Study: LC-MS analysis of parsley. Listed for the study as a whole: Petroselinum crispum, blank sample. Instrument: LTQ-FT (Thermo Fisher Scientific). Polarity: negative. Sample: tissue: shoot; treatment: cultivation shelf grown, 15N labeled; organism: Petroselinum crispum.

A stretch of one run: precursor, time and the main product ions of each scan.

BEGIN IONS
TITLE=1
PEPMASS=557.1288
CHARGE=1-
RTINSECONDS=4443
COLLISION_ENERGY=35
243.1953 1
257.0151 1
331.3104 2
395.0483 2
471.2096 4
477.2270 2
509.9379 1
510.9800 4
513.1658 100
521.1838 2
525.4142 1
538.5413 3
539.4222 4
541.3798 1
END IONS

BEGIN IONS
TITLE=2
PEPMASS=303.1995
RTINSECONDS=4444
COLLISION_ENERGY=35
258.9820 2
285.2349 100
287.1777 3
END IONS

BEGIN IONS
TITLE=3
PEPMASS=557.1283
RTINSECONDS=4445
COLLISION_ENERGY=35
437.3507 1
467.2862 1
471.2361 4
493.7750 2
513.2542 100
520.9411 1
539.2745 8
END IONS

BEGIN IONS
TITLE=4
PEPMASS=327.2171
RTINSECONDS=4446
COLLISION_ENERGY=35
171.1222 14
183.1836 23
185.0984 7
194.9510 5
197.0715 14
201.1431 25
209.1197 5
213.0680 17
227.1610 8
265.2936 9
281.2889 4
283.1621 4
291.2529 39
309.1873 100
END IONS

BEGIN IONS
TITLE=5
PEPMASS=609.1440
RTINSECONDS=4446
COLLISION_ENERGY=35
199.1405 32
256.2771 37
297.1675 32
301.1749 88
390.9702 35
475.0506 43
520.3886 100
541.0526 44
549.2365 40
550.0915 65
563.2341 71
573.1705 38
591.4738 72
594.9348 64
END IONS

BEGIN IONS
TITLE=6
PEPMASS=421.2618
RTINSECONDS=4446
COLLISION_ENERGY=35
217.0649 8
261.2994 12
293.2021 11
303.2028 6
335.0474 8
336.0269 7
339.4052 27
341.3331 9
357.2580 100
375.0862 73
377.2576 12
383.4198 10
403.3761 29
406.0384 7
END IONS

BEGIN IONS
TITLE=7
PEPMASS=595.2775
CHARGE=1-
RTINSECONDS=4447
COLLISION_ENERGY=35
225.0516 100
227.0856 27
293.3440 14
299.2875 93
313.3427 14
331.2515 22
426.4238 16
487.3539 18
517.8954 22
529.9197 25
531.0717 32
533.4747 27
559.1379 18
577.3453 21
END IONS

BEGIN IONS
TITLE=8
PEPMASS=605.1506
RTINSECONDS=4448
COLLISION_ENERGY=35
269.0969 100
311.1312 4
401.3287 2
443.2095 4
455.3255 2
473.2427 26
479.5333 2
513.3735 1
545.1655 31
558.4430 2
561.4006 2
563.3411 64
586.2258 2
587.2303 2
END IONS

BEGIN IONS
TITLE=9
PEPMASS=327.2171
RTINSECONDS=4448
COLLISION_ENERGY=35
171.0993 14
183.0438 17
185.1420 8
197.1275 6
201.1877 16
213.1109 24
215.2277 4
227.1609 10
242.9925 7
263.1883 5
265.2563 6
283.2217 10
291.1596 41
309.3167 100
END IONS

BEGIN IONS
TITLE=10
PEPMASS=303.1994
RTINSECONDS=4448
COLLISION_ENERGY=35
285.2386 100
287.2759 2
END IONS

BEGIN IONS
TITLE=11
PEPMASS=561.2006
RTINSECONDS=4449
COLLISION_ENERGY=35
171.0573 5
329.1181 10
333.0807 8
351.1099 100
359.3651 4
415.1190 7
426.1245 5
477.0156 5
501.5114 36
514.6877 7
515.2894 14
516.1040 7
542.4178 5
543.7405 4
END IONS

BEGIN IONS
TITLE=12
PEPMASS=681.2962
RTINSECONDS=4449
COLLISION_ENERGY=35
453.4692 10
509.0179 14
512.9500 6
551.1926 88
589.4600 6
592.6375 7
593.2537 100
595.3620 11
616.8709 6
623.3271 7
634.8616 50
637.2148 29
645.2745 6
662.8453 7
END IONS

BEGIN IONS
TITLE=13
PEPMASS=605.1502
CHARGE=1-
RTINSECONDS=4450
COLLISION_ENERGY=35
269.0246 100
270.1886 3
311.1572 5
343.9323 1
443.2274 1
455.1604 4
473.2006 29
511.3211 3
528.6871 2
545.2252 41
559.3336 3
560.1403 4
563.2856 78
569.8106 1
END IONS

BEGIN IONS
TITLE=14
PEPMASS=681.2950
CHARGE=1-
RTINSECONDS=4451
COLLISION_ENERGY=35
431.4281 4
467.3157 9
507.3101 4
509.2156 26
531.2594 7
551.0452 58
593.0862 100
595.0085 5
635.0467 44
637.2947 46
638.1752 5
649.1342 12
653.2178 5
663.1339 9
END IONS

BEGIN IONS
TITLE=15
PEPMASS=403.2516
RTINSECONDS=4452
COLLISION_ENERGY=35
171.0897 8
231.1396 10
299.2061 5
303.1864 3
315.3516 9
327.2674 3
339.2697 68
357.2353 100
360.1543 4
371.2804 52
385.2351 31
386.2834 4
387.3863 13
388.1289 5
END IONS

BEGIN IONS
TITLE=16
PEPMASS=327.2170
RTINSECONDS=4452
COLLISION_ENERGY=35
155.1428 7
167.0811 5
171.0780 7
183.1953 16
185.1959 6
197.0492 8
200.1243 3
201.0562 11
213.1113 21
215.1730 4
265.3323 3
283.1730 10
291.3502 35
309.3448 100
END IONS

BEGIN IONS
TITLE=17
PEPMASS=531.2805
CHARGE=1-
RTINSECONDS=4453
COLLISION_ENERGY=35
168.9143 4
244.1259 2
249.1976 100
253.0715 3
287.2166 2
320.6702 6
327.0359 4
331.3149 7
377.0031 6
485.1087 94
487.1828 6
495.2883 2
496.2375 26
513.6829 2
END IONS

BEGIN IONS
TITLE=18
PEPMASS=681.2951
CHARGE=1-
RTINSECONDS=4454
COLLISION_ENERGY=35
365.3354 9
446.7297 4
491.0269 11
508.9878 26
515.3980 6
551.0904 67
593.1017 100
596.8915 5
612.9854 4
634.9310 46
637.3649 11
645.4713 13
662.9177 13
663.7667 15
END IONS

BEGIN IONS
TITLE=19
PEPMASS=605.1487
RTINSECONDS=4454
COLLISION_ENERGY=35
269.0609 100
311.0372 5
442.0941 2
443.3100 6
455.3227 2
473.2202 34
517.4787 2
527.1974 2
545.2974 55
559.5494 2
561.5649 2
563.3265 80
569.3668 5
587.1861 3
END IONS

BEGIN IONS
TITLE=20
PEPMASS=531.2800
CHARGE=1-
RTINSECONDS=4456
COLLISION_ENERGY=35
235.2299 5
331.1884 9
351.3411 3
381.2470 8
413.3274 4
435.1340 6
485.0894 100
495.2348 5
496.0133 4
500.7383 4
509.9372 6
513.1931 4
513.9472 5
521.7661 4
END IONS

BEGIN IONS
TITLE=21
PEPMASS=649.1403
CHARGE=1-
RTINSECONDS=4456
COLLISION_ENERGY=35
220.2533 13
333.2831 7
421.7213 5
452.0004 5
459.3126 12
477.4616 7
542.3398 10
564.1054 5
573.0594 5
604.2193 11
606.3707 100
607.3526 11
626.8989 41
631.7397 34
END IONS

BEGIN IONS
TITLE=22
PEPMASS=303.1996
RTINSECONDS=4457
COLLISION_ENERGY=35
285.2783 100
287.1876 2
END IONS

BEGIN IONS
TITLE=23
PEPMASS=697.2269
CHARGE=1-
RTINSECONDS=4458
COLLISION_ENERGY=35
269.3383 6
297.1479 7
341.1670 8
409.7177 7
489.1586 10
501.3004 100
521.3824 44
551.0226 7
551.6586 7
577.2752 7
622.2502 11
629.1901 9
651.1543 8
675.2376 12
END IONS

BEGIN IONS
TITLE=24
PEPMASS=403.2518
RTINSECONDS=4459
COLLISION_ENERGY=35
155.1031 9
171.2048 7
231.0839 18
327.1632 4
339.3702 64
343.1266 12
357.2348 100
359.3235 13
367.3259 15
371.1347 20
375.1503 5
384.9370 21
388.2237 7
389.2557 7
END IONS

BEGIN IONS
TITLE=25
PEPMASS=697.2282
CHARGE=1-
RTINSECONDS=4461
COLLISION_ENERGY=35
323.0958 9
340.8124 12
395.1458 26
457.1964 13
489.4133 7
501.2045 100
519.3936 8
521.3405 80
529.0876 7
537.2659 6
551.1513 8
650.7874 9
653.2015 16
678.3318 8
END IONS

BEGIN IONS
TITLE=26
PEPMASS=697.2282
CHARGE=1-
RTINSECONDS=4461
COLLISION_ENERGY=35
255.1587 14
341.2545 18
395.1473 31
396.3854 12
457.3009 11
489.3749 20
501.2009 100
502.2070 78
520.2081 14
521.2760 43
522.3193 42
644.6906 12
651.1869 16
653.1681 14
END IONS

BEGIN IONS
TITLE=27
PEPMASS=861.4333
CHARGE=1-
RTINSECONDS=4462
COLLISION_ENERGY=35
268.2396 54
534.3154 25
590.2458 34
644.4922 19
695.6911 26
744.5419 56
770.4557 28
771.4299 25
786.0797 42
789.5098 23
815.4523 20
817.1880 41
831.1703 55
842.4048 100
END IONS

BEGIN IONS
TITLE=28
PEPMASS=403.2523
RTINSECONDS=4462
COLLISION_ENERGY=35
171.0888 9
187.1548 3
217.1324 5
231.0270 16
309.3690 6
339.3680 82
341.4241 6
357.1522 100
359.3546 4
365.2047 5
371.0452 16
375.1525 7
384.3993 6
385.1067 18
END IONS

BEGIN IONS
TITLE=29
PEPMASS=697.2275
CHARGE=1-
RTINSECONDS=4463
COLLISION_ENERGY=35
256.1473 6
323.2887 8
341.3787 6
351.0021 6
395.1730 25
457.3407 14
489.2186 8
501.2888 100
503.3674 6
519.2980 9
521.2410 67
551.2433 9
653.3012 10
679.3826 13
END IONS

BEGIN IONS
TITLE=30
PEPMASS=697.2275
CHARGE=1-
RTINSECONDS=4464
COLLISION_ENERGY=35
340.2547 6
341.1732 23
395.0988 17
457.2090 9
501.2631 100
502.3377 39
519.2702 6
521.3295 64
522.4402 18
551.3563 8
552.5416 9
650.8273 6
653.3513 14
679.5601 10
END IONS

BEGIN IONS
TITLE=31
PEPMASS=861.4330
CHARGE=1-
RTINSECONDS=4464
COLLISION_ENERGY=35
280.9377 13
342.3909 24
408.3967 34
427.2360 12
556.6367 17
660.4656 18
663.2593 15
778.1339 11
779.0073 65
799.0400 27
815.1981 19
823.9839 20
840.1216 19
843.3015 100
END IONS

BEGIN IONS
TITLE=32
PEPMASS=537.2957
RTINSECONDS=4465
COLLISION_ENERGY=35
279.1382 2
334.9292 1
359.3909 1
376.9649 2
413.4029 1
477.3888 100
491.4726 3
493.0805 1
501.2869 2
503.6960 3
505.5684 1
519.6089 4
521.4695 1
534.9628 2
END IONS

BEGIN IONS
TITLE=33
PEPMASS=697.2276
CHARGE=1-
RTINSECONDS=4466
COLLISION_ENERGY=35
297.0743 8
341.1513 15
395.1554 16
396.2176 9
501.2469 100
502.2991 40
519.1807 10
521.2830 40
522.3156 25
551.3524 8
552.3301 7
651.3084 7
653.3488 10
654.4351 8
END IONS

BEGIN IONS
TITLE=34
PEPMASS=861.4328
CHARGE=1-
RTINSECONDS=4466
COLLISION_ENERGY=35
280.2751 22
311.2543 27
323.1900 22
339.0557 100
445.3790 29
639.3915 22
645.7300 27
675.4899 45
774.3482 29
816.9427 27
825.6722 44
829.1575 28
831.5854 29
843.6027 51
END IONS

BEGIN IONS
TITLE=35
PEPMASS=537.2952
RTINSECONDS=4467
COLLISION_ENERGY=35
365.4313 2
394.9708 1
431.3099 2
433.3939 1
477.4458 100
491.2538 1
493.2993 2
501.3495 2
510.5366 1
515.2250 2
519.2687 4
END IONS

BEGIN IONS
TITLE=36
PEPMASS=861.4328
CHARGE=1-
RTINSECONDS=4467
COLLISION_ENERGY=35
268.8875 37
291.8903 48
555.9821 36
602.2944 27
764.6625 35
765.4933 67
780.4236 30
806.6688 60
815.4471 76
816.4514 81
818.0270 48
826.3267 39
832.4326 28
844.2319 100
END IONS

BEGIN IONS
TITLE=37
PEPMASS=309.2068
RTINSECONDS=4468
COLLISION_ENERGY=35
171.0206 12
183.1244 4
185.1115 1
195.1945 23
197.0903 2
200.9769 2
219.1566 2
221.2422 5
229.1069 2
239.2715 4
247.2483 2
251.2177 4
273.1918 3
291.3357 100
END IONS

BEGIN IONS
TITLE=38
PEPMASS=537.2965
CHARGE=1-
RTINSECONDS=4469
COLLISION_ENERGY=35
251.2439 2
378.1524 1
438.9922 2
466.1682 1
477.3384 100
491.3856 3
493.1472 3
519.1992 2
520.0995 2
END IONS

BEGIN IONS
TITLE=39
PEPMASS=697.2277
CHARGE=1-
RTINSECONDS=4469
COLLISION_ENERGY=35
341.2701 13
342.1332 13
395.3762 11
396.1954 18
501.2421 23
502.2758 100
503.3245 22
521.3793 10
522.3331 26
523.3071 15
552.1998 10
652.5328 18
654.4295 19
655.3719 15
END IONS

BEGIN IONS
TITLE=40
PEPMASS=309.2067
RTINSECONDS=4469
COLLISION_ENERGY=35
171.1067 14
183.0024 4
195.1346 25
201.1064 3
209.1036 2
221.0671 4
229.1876 3
233.2567 3
239.2251 4
251.1542 5
265.0916 5
273.2452 6
281.2433 3
291.2087 100
END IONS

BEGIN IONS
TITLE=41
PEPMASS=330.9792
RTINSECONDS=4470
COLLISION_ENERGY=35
219.0588 1
225.1437 1
235.1060 5
255.1992 2
271.0630 1
285.0482 11
287.2974 4
312.7137 19
313.3247 100
315.3194 2
END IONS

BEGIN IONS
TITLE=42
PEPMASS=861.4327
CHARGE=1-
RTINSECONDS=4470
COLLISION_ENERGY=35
373.2124 25
455.3539 22
631.5046 19
653.7979 100
718.9524 22
722.7579 16
800.8395 20
802.0524 37
815.5854 17
816.2356 26
817.1281 19
824.7682 20
826.5167 37
843.9611 34
END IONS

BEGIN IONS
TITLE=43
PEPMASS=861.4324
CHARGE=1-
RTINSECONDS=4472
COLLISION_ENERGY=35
323.0907 45
661.9106 23
676.3970 30
678.4101 71
730.3531 26
737.7968 56
775.2566 55
790.4865 17
816.2802 40
818.6942 100
832.8737 52
838.8201 67
843.7893 82
844.4750 30
END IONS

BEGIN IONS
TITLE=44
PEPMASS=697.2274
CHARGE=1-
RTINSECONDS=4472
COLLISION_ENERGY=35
341.2778 28
395.0682 21
396.3445 25
423.4850 13
501.1150 27
502.3050 100
503.3032 51
521.2715 25
522.3316 52
523.4029 23
532.8975 16
652.4238 21
680.4814 22
681.5089 17
END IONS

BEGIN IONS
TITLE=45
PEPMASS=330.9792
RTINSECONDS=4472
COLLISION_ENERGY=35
179.0119 2
180.8600 7
201.0117 1
217.2265 2
239.2408 2
260.1571 2
285.0031 12
287.0108 4
295.3181 1
301.2445 2
303.2353 2
310.9526 1
313.3024 100
315.0274 3
END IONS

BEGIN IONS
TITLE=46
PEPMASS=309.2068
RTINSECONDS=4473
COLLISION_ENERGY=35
171.1241 17
183.1472 4
195.1676 23
197.1258 4
201.1333 6
209.1768 5
219.2158 3
221.1468 5
223.2484 3
251.2595 6
265.2116 3
273.2833 6
281.3283 3
291.3319 100
END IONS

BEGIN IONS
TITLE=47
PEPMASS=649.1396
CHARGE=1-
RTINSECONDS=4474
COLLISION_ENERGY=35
358.4288 4
405.3776 2
497.5594 3
523.1998 4
546.3365 2
561.0010 4
563.4031 5
575.1030 2
587.5015 3
605.2698 100
611.5740 3
612.2101 1
617.1325 3
631.3797 11
END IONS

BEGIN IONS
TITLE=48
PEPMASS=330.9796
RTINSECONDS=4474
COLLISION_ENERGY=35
181.0325 5
191.0430 1
205.2076 2
234.9608 6
258.2001 2
269.0183 3
271.1845 6
273.2294 3
285.0729 14
287.1677 2
293.2028 3
312.6723 29
313.3869 100
314.3422 4
END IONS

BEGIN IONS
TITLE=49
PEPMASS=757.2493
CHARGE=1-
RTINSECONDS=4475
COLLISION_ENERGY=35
265.2605 7
309.0356 9
325.3731 10
349.2602 8
383.2126 34
395.2847 8
400.9774 9
531.1786 100
581.2382 93
677.0957 23
711.0716 11
713.3152 32
725.5550 9
739.6818 27
END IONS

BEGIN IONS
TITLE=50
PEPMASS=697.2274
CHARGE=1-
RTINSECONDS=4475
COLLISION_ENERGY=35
296.8864 19
341.2550 15
396.1257 19
457.1008 14
501.5336 51
502.3755 90
503.3484 40
521.3696 21
522.3851 100
523.2757 19
552.6812 14
614.6631 14
652.3268 23
663.2543 14
END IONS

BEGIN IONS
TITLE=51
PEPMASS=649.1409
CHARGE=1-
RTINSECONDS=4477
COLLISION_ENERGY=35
219.1166 6
445.2191 4
460.0928 3
486.8021 2
544.1187 3
561.8505 2
565.2217 2
573.3155 3
589.0209 3
603.2544 5
605.3203 100
611.1335 3
617.5248 7
630.9790 7
END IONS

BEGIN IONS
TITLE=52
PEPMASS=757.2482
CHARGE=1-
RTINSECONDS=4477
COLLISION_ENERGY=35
311.2143 20
395.2432 31
401.2343 27
531.3248 98
545.5001 20
549.2257 30
563.2695 19
567.1701 29
581.3809 100
604.9960 15
608.5737 13
668.9040 19
681.5165 23
739.2375 97
END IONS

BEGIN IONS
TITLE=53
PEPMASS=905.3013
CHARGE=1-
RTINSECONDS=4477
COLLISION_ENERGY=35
353.0780 4
501.4420 3
515.0992 2
531.5908 2
551.2192 1
571.6995 2
635.6339 2
698.9847 1
710.7542 2
729.3006 2
869.5143 3
875.3481 56
886.6274 10
887.3577 100
END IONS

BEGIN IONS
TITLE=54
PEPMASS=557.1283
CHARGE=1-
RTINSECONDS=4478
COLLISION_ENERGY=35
339.4091 1
349.1808 3
353.0774 1
361.3362 2
382.0015 2
416.2339 1
435.1991 2
469.2153 2
471.2352 4
497.2988 3
510.9824 1
513.2363 100
539.7800 6
548.0364 3
END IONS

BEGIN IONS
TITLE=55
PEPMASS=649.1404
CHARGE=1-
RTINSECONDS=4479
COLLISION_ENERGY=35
433.1603 2
462.3659 4
477.2737 2
518.7516 2
564.1142 5
572.1074 2
588.7054 3
599.3974 3
603.0188 5
605.3434 100
606.3591 5
616.4067 2
630.4933 4
631.6539 4
END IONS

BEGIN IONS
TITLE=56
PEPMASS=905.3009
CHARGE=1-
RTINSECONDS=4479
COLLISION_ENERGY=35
353.3336 6
515.3923 5
519.1680 1
531.1025 1
711.3331 1
769.4315 2
861.7569 3
869.1003 2
875.2988 44
887.2655 100
END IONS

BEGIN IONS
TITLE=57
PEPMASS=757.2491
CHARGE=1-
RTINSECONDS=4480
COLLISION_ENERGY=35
321.2739 9
383.3830 19
401.0901 22
461.2770 14
531.2834 100
545.3299 14
549.2991 14
563.2595 11
567.4963 20
581.3345 88
671.5206 18
711.3582 24
721.3972 10
739.3419 36
END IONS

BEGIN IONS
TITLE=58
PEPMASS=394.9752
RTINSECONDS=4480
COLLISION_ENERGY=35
331.1250 100
377.3986 2
END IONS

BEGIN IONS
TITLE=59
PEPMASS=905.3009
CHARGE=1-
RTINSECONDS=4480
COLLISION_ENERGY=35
339.1907 2
353.3242 4
354.3061 5
410.3615 2
495.2877 2
516.3007 3
662.5638 2
679.9913 2
699.5630 3
844.2714 3
875.2764 25
876.4131 53
887.2288 47
888.3571 100
END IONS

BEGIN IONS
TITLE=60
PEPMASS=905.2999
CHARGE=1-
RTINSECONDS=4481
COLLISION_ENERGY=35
310.0870 2
353.2970 4
515.1600 5
533.0081 2
544.2615 1
574.5051 1
587.9706 1
693.1895 1
711.3465 3
769.1939 3
808.7837 1
875.2465 67
886.7955 30
887.4311 100
END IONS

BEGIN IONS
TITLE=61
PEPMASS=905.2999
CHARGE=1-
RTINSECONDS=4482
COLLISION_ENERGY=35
353.2552 4
427.4230 3
501.2529 1
515.4584 2
516.4326 2
531.2441 1
531.9713 3
595.9791 1
769.8978 1
832.6557 2
875.2278 26
876.3892 40
887.2335 58
888.2829 100
END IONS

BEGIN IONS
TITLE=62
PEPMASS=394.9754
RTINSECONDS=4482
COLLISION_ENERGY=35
331.0540 100
349.7573 1
358.2683 1
END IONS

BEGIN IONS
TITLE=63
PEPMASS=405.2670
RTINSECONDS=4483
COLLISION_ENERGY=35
273.3098 4
329.3306 1
337.0157 1
340.0289 2
341.3097 37
345.1743 2
347.2098 1
358.6935 9
359.3086 100
361.3106 5
387.2750 12
END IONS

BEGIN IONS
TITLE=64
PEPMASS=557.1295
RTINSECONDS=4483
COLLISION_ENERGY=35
163.1912 2
397.0004 2
409.2168 1
457.5145 1
487.3637 1
511.0677 1
513.1723 100
523.7791 1
539.2910 7
541.4296 1
END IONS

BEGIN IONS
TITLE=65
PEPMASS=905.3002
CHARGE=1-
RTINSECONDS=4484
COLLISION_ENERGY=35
353.1308 3
354.3389 1
457.2719 2
514.9613 4
516.4077 3
682.4269 2
712.4091 1
844.6225 1
845.6740 2
875.2844 18
876.3407 60
887.2933 44
888.2783 100
888.8995 2
END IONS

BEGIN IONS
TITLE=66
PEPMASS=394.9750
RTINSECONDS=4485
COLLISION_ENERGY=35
311.3424 2
331.1053 100
377.2301 2
END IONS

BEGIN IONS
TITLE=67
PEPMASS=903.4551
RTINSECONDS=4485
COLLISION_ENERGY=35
541.5809 62
793.7327 32
795.3719 25
828.8239 25
839.2398 41
840.4693 57
850.9620 29
858.0870 86
859.6949 21
861.7799 32
883.4307 20
884.7509 29
885.5344 100
895.5331 56
END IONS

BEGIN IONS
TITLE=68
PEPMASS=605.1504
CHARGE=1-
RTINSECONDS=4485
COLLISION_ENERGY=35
269.0605 100
290.9991 1
311.0317 7
443.2122 5
455.2545 4
473.2511 31
541.1101 2
545.3238 32
546.8912 2
560.5065 2
561.2656 1
563.3177 84
586.3936 1
587.3600 2
END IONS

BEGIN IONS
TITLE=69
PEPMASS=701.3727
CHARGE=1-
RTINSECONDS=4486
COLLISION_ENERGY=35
273.2477 9
275.1951 18
364.2158 9
495.2513 10
581.2111 22
597.4821 10
626.3597 9
654.2100 18
655.3658 82
660.4998 40
665.2595 12
669.5900 31
683.4412 100
685.4864 18
END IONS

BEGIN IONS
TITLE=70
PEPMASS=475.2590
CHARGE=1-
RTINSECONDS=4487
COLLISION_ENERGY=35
197.0113 1
215.0858 1
277.2386 100
END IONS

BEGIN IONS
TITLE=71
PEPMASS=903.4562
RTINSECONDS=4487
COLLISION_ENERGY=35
681.3804 29
688.3923 25
711.2689 25
729.5516 33
730.9363 22
731.5640 11
757.1602 16
779.5104 12
814.0583 53
856.2447 14
857.3613 20
859.8983 19
885.4059 100
887.6313 12
END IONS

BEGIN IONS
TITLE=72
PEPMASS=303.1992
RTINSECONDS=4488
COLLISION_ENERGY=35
285.2022 100
287.2025 2
END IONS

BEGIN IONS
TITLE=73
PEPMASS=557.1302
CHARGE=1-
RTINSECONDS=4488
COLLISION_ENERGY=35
451.2265 2
469.2826 1
471.1768 3
477.3887 1
495.4366 3
503.2336 2
510.7391 2
511.4938 3
513.2614 100
END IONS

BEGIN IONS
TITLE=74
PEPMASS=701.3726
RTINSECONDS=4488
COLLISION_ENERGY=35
275.3377 36
327.1336 14
363.3068 20
391.3713 16
436.2103 21
529.4142 16
546.9752 14
557.5311 13
569.4039 14
633.0092 18
654.9241 68
656.5036 25
683.1500 100
683.8080 35
END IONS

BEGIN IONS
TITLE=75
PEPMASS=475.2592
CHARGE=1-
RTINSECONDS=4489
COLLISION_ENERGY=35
197.1042 2
214.9472 1
277.2460 100
END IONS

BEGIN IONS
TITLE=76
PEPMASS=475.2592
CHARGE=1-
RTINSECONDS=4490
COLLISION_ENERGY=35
197.0543 2
215.1442 1
277.2236 100
278.3193 22
457.5025 1
END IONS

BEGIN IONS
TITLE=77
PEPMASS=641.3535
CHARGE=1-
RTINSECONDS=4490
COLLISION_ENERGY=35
214.9607 2
387.4091 5
405.3444 2
429.2758 1
447.3752 4
537.2961 3
545.5078 5
565.3469 7
578.5217 1
579.3619 2
595.0804 4
597.4752 3
609.4403 2
623.4697 100
END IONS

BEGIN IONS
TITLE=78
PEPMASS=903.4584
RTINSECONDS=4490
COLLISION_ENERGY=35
473.2141 89
609.1894 76
694.5874 30
699.1279 68
709.2512 38
754.0003 30
769.8225 36
781.8480 48
817.3480 56
821.1229 100
843.9654 66
858.1507 71
885.5777 53
889.2574 44
END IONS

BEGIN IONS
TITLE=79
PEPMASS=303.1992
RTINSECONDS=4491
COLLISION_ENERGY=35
275.1674 1
285.2477 100
287.3300 3
END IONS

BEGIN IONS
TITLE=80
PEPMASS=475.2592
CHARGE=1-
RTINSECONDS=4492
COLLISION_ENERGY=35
196.9838 2
277.2563 100
END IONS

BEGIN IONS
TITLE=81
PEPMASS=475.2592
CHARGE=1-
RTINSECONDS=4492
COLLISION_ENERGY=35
197.0643 2
215.1087 2
277.2532 100
278.2803 24
END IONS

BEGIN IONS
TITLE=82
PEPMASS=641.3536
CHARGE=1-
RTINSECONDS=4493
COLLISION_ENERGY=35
211.0135 2
387.3721 4
433.2675 2
447.2986 3
510.9564 2
531.1111 1
545.3561 4
587.2274 2
595.3039 3
597.5511 6
598.2388 2
605.3254 1
612.3100 2
623.3854 100
END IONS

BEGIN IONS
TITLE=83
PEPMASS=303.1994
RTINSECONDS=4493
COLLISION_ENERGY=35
275.1218 1
285.2021 100
287.2594 3
END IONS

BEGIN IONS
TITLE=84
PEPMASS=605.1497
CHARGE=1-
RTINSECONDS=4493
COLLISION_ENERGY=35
269.0765 100
299.1121 1
311.2444 6
443.1360 3
455.1833 2
473.2081 38
517.3494 1
518.5439 1
545.3207 30
558.4713 2
559.3743 10
563.2706 68
586.1416 1
586.9664 3
END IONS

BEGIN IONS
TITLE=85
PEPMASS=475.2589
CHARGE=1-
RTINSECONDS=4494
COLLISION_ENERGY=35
197.1385 2
215.0554 2
277.2681 100
278.2566 19
END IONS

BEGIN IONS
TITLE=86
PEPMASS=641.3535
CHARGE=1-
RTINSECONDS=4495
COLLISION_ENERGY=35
211.1649 5
235.0274 1
253.2005 2
273.2663 1
275.0091 2
387.4551 1
530.9609 3
545.2676 3
565.4285 2
595.0662 1
595.7077 3
597.3578 4
605.3098 1
623.5253 100
END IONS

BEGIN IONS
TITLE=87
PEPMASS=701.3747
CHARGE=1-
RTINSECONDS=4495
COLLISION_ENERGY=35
293.3193 39
447.3409 16
449.2820 15
499.0660 44
505.2415 39
511.3087 19
605.2132 19
613.2255 18
617.0892 30
654.8254 44
665.4002 100
678.2874 22
680.1353 19
683.2130 35
END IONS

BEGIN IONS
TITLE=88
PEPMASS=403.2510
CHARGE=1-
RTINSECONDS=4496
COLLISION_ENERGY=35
241.1064 1
270.8897 1
290.9097 1
301.1512 1
319.0619 1
336.9915 2
341.3641 30
351.1901 1
359.2390 100
361.3313 4
383.2874 2
386.1126 2
386.8611 5
END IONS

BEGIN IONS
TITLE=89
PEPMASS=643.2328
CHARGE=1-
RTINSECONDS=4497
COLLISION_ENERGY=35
357.0701 2
523.1528 2
539.3798 1
545.2816 2
566.6500 8
567.3794 87
575.2769 4
598.7856 10
599.4481 50
610.1084 1
611.3073 100
615.3752 1
624.5435 21
625.5035 6
END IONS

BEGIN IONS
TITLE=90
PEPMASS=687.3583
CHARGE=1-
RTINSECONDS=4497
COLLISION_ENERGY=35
349.3680 32
509.0987 43
535.2415 56
557.0709 65
563.0236 47
603.0412 43
615.4083 58
627.0126 33
641.1369 38
655.1918 48
659.7855 85
665.2673 51
669.1589 100
673.5522 90
END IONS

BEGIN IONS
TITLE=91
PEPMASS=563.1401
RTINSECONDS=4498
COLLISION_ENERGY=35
269.0589 100
307.0683 1
311.0861 3
391.4091 2
413.3060 2
415.3989 1
431.2582 17
443.1673 5
467.2130 1
517.4847 2
518.3490 1
545.1956 3
END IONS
